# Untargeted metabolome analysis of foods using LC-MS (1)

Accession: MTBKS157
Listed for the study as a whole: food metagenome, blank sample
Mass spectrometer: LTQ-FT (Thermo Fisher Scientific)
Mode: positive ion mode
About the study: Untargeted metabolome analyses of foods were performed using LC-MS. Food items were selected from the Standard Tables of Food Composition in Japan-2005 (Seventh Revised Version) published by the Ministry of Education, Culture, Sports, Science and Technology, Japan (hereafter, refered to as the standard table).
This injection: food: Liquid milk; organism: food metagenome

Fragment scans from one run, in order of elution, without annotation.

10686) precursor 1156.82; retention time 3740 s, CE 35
863.413 100
1101.380 89
1128.107 53
1071.846 45
1135.352 26
397.082 18

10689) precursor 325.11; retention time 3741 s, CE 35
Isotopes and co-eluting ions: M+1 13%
268.209 100
269.175 49
307.179 14
289.086 10
212.090 4
270.952 3

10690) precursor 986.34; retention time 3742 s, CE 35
683.421 100
577.239 98
866.023 76
917.846 46
916.110 46
966.949 30
754.034 26
968.467 26
745.424 24
746.381 22
864.763 21
898.529 18
866.719 17
528.021 17

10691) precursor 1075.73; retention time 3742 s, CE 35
1075.745 100
1037.123 99
845.596 91
865.981 42
329.242 31

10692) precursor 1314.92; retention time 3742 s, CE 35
1296.209 100
1286.599 99
1056.023 94
1262.134 67
1094.559 41
743.854 38
1247.383 36
1289.199 35
1078.168 34
998.525 32
1152.868 31
1088.436 29
677.056 29
743.000 21

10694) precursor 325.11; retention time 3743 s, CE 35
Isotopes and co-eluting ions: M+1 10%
268.155 100
269.154 73
289.092 20
307.258 14
212.111 4
271.011 3
253.129 3

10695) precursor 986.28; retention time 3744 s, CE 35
967.622 100
826.202 80
972.605 55
899.972 49
776.713 48
711.324 30
669.508 24
441.241 17
889.600 11

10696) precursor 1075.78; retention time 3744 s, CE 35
928.993 100
955.668 43
1061.288 38
790.113 29
892.159 28
795.724 18
950.897 16
624.237 10

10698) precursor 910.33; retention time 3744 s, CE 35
888.367 100
772.217 47
686.300 41
868.903 37
685.522 23
893.098 12
733.354 9
626.735 9
441.424 8

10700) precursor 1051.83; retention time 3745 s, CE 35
933.068 100
1030.352 51

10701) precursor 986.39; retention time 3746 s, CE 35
937.526 100
939.804 83
950.069 65
900.475 52
941.441 47
938.438 41
786.500 34
921.740 13
958.303 11
677.250 8

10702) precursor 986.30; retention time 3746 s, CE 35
870.348 100
754.471 98
742.575 92
929.052 81
850.112 74
523.991 46
854.153 45
672.845 34
440.294 25
922.004 24
398.801 20
730.921 20
509.334 19
517.509 17

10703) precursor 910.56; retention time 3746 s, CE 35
891.595 100
890.099 56
836.590 41
874.156 38
776.770 29
786.616 27
871.776 25
761.709 24
693.360 15
722.273 14
431.242 12
311.030 8

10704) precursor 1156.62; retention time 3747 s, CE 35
495.552 100
1083.616 93

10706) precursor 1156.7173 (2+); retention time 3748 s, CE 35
1957.080 100
1936.493 55
1913.242 43
1998.335 36
1980.262 32
1981.470 30
1999.702 23
1996.133 20
1993.473 18
1992.318 18
1944.919 17
1953.586 16
1917.616 14
1959.582 10

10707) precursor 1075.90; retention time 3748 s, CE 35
1053.078 100
1055.074 20
576.323 19
1033.963 17
1039.720 14
612.856 10
1020.434 8
753.073 6

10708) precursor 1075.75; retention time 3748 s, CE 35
1056.619 100
1046.243 67
1052.708 18
913.649 11
724.983 9
1017.160 9
923.279 9

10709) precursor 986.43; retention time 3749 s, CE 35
771.960 100
826.284 87
725.305 86
846.701 75
970.817 72
897.418 60
849.266 60
899.853 58
726.316 57
904.945 55
937.608 55
742.575 53
935.774 52
964.662 52

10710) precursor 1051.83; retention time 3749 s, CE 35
604.557 100
629.175 89

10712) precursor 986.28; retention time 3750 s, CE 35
900.491 100
969.578 61
948.462 40
943.002 34
829.835 34
941.975 29
719.350 28
915.557 26
672.041 26
792.373 20
589.984 18
965.890 17
924.831 17
548.623 16

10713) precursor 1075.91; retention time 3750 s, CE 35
1061.869 100
1039.188 41
725.172 41
1056.910 40
879.436 35
576.619 32
1037.443 27
733.833 15
909.118 11
723.216 11
1057.756 10
863.512 9
898.519 3
996.097 3

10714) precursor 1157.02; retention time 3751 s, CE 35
1128.136 100
711.201 27
587.940 17
742.694 9
652.793 6

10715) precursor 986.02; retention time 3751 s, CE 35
969.470 100
968.864 52
959.785 42
881.826 33
967.798 22
795.588 16
897.096 6
624.499 3
958.832 2

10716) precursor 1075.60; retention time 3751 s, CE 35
550.003 100

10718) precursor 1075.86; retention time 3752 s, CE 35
1024.893 100
987.631 51
1044.994 33
897.185 28
1043.834 18
981.382 6
437.217 4

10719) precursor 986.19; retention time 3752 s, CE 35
969.534 100
970.143 59
900.364 49
865.760 45
882.244 43
742.268 39
941.115 36
883.229 31
973.884 26
867.948 25
504.585 15
548.499 14
441.685 13
743.734 12

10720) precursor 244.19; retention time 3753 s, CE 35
226.089 100

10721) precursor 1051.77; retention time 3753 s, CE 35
561.315 100
929.205 42
850.854 20

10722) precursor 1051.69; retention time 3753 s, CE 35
1041.674 100
1035.969 44
939.440 41

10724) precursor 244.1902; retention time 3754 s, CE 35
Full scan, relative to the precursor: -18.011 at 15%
226.136 100
